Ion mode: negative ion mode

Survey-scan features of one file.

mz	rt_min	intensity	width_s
395.256	15.80	2.6e1	7
170.829	15.80	2.3e1	4
905.669	15.80	1.9e1	6
249.144	15.80	1.8e1	9
136.886	15.80	4.3e1	3
627.420	15.80	2.9e1	7
496.108	15.81	3.4e1	5
916.677	15.81	1.9e1	3
151.876	15.81	9.1e0	6
357.159	15.82	3.3e1	6
713.176	15.82	2.4e1	5
339.203	15.82	9.8e0	5
926.210	15.84	2.5e1	4
832.617	15.84	2.0e1	6
308.750	15.84	1.8e1	6
355.156	15.85	4.5e1	7
846.612	15.85	3.2e1	4
356.155	15.85	2.2e1	4
929.682	15.85	1.9e1	4
241.792	15.85	1.7e1	4
569.414	15.85	1.6e1	5
845.593	15.86	3.6e1	10
699.494	15.86	3.1e1	12
628.410	15.86	1.3e1	5
221.838	15.86	3.4e1	5
407.260	15.86	1.6e1	3
132.867	15.86	1.5e1	12
889.674	15.87	2.6e1	10
670.496	15.87	1.9e1	4
904.683	15.88	3.6e1	7
144.920	15.88	3.0e1	5
713.166	15.88	2.4e1	4
101.931	15.89	4.2e1	18
144.924	15.89	3.0e1	5
114.932	15.89	2.2e1	4
899.690	15.89	1.6e1	5
465.339	15.90	5.7e1	7
846.599	15.90	2.9e1	4
1051.783	15.91	1.7e1	9
437.342	15.91	3.5e1	9
293.175	15.91	3.2e1	4
933.640	15.91	1.4e1	5
132.900	15.91	1.0e1	7
573.424	15.92	4.4e1	8
1049.795	15.92	3.5e1	7
241.788	15.92	2.0e1	4
264.159	15.92	1.7e1	6
118.923	15.92	1.4e1	9
527.426	15.92	9.0e0	5
656.499	15.94	4.5e1	2
713.482	15.94	2.6e1	6
628.460	15.94	1.5e1	3
199.849	15.95	4.5e1	7
917.651	15.95	2.6e1	3
299.256	15.95	1.0e1	5
913.678	15.95	9.1e0	4
845.603	15.96	4.6e1	6
555.416	15.96	2.4e1	5
127.868	15.96	1.8e1	8
491.371	15.96	1.6e1	5
713.171	15.97	3.0e1	19
905.667	15.97	2.5e1	4
929.692	15.97	1.6e1	5
496.340	15.97	1.4e1	3
201.797	15.97	1.3e1	4
123.898	15.97	1.0e1	6
1119.798	15.97	1.5e1	3
114.934	15.98	2.2e1	7
1077.768	15.99	2.1e1	7
216.849	15.99	1.9e1	3
1005.787	15.99	1.1e1	3
741.486	16.00	1.9e1	3
241.792	16.00	1.6e1	5
895.665	16.00	1.5e1	4
1051.812	16.01	1.7e1	6
905.727	16.01	1.0e1	7
697.481	16.02	5.3e1	4
904.692	16.02	3.6e1	8
144.921	16.02	3.0e1	13
873.666	16.02	2.3e1	7
264.167	16.02	1.8e1	4
511.325	16.02	1.0e1	4
669.504	16.02	3.7e1	4
492.109	16.03	3.7e1	5
113.926	16.03	3.1e1	20
234.818	16.04	3.6e1	8
425.370	16.04	3.1e1	5
925.220	16.04	3.0e1	4
1028.520	16.04	2.8e1	5
1029.538	16.04	1.9e1	3
781.379	16.04	1.6e1	5
123.903	16.04	1.5e1	5
141.868	16.04	1.4e1	7
243.792	16.04	1.3e1	4
355.148	16.05	1.5e1	5
627.444	16.06	3.5e1	6
813.418	16.06	1.2e1	4
843.611	16.06	1.0e1	4
697.502	16.07	4.9e1	9
846.609	16.07	3.7e1	11
325.182	16.07	2.3e1	5
832.630	16.07	2.1e1	4
496.100	16.07	2.0e1	5
206.824	16.07	9.1e0	3
125.927	16.08	3.6e1	19
1050.781	16.08	3.6e1	3
453.338	16.08	3.1e1	3
153.867	16.08	2.3e1	6
469.314	16.08	2.3e1	5
1119.828	16.08	1.9e1	4
667.495	16.08	1.8e1	2
216.851	16.08	1.5e1	7
135.892	16.08	1.4e1	4
657.499	16.08	3.6e1	7
1027.528	16.08	2.1e1	6
127.872	16.08	1.3e1	7
883.644	16.09	1.3e1	5
944.704	16.09	1.2e1	5
118.897	16.09	9.1e0	3
637.135	16.09	9.1e0	3
915.684	16.10	4.6e1	10
293.177	16.11	2.3e1	6
939.627	16.11	1.6e1	7
727.509	16.11	1.6e1	4
746.380	16.11	1.0e1	4
810.374	16.12	5.7e1	4
1049.782	16.12	5.1e1	3
667.511	16.12	1.8e1	3
886.651	16.12	1.5e1	4
485.283	16.14	4.4e1	4
695.503	16.14	1.2e1	5
495.318	16.15	3.5e1	3
916.678	16.15	3.2e1	9
706.476	16.15	1.3e1	5
1050.797	16.16	3.9e1	5
1026.514	16.16	3.3e1	5
1051.824	16.16	2.2e1	6
123.900	16.16	1.8e1	5
926.229	16.16	1.6e1	13
223.836	16.16	1.5e1	8
452.330	16.17	2.4e1	4
218.825	16.17	1.5e1	5
433.339	16.17	1.2e1	4
681.500	16.18	1.7e1	5
930.691	16.18	1.6e1	7
759.579	16.18	1.2e1	4
773.388	16.19	3.2e1	7
1049.792	16.19	5.6e1	3
846.607	16.19	4.1e1	3
406.269	16.19	4.1e1	23
772.399	16.20	4.5e1	8
844.347	16.20	3.9e1	6
783.401	16.20	2.6e1	5
293.180	16.20	2.6e1	9
135.894	16.20	2.5e1	8
1029.567	16.20	2.1e1	5
222.836	16.20	1.0e1	5
221.841	16.21	4.1e1	14
608.185	16.21	1.9e1	7
114.938	16.22	1.4e1	4
158.850	16.22	1.3e1	4
811.369	16.24	5.7e1	10
201.804	16.24	2.8e1	3
1077.768	16.24	2.5e1	3
667.495	16.24	1.9e1	7
509.321	16.24	5.0e1	5
1050.780	16.24	4.3e1	4
1026.537	16.24	3.5e1	4
1028.540	16.24	3.5e1	8
510.327	16.24	3.3e1	4
1091.777	16.24	1.8e1	4
493.103	16.24	1.5e1	5
916.695	16.25	3.3e1	3
697.497	16.26	5.5e1	6
686.493	16.26	5.2e1	4
395.262	16.26	2.5e1	3
1005.760	16.26	2.4e1	15
925.219	16.26	2.2e1	9
696.507	16.27	1.2e1	3
219.844	16.28	5.5e1	14
916.669	16.28	3.9e1	4
918.657	16.28	2.1e1	4
125.870	16.28	1.6e1	3
433.320	16.28	1.5e1	5
917.668	16.29	3.8e1	10
628.437	16.29	3.8e1	6
656.509	16.29	2.4e1	4
992.734	16.29	1.4e1	6
1050.796	16.30	4.7e1	4
178.845	16.30	1.2e1	5
772.386	16.30	4.7e1	3
773.385	16.30	4.1e1	3
164.836	16.31	4.8e1	39
543.441	16.31	2.8e1	4
132.868	16.31	2.4e1	6
249.145	16.31	1.6e1	7
943.708	16.31	1.5e1	7
890.671	16.31	1.2e1	4
937.652	16.31	1.0e1	4
699.513	16.32	2.8e1	5
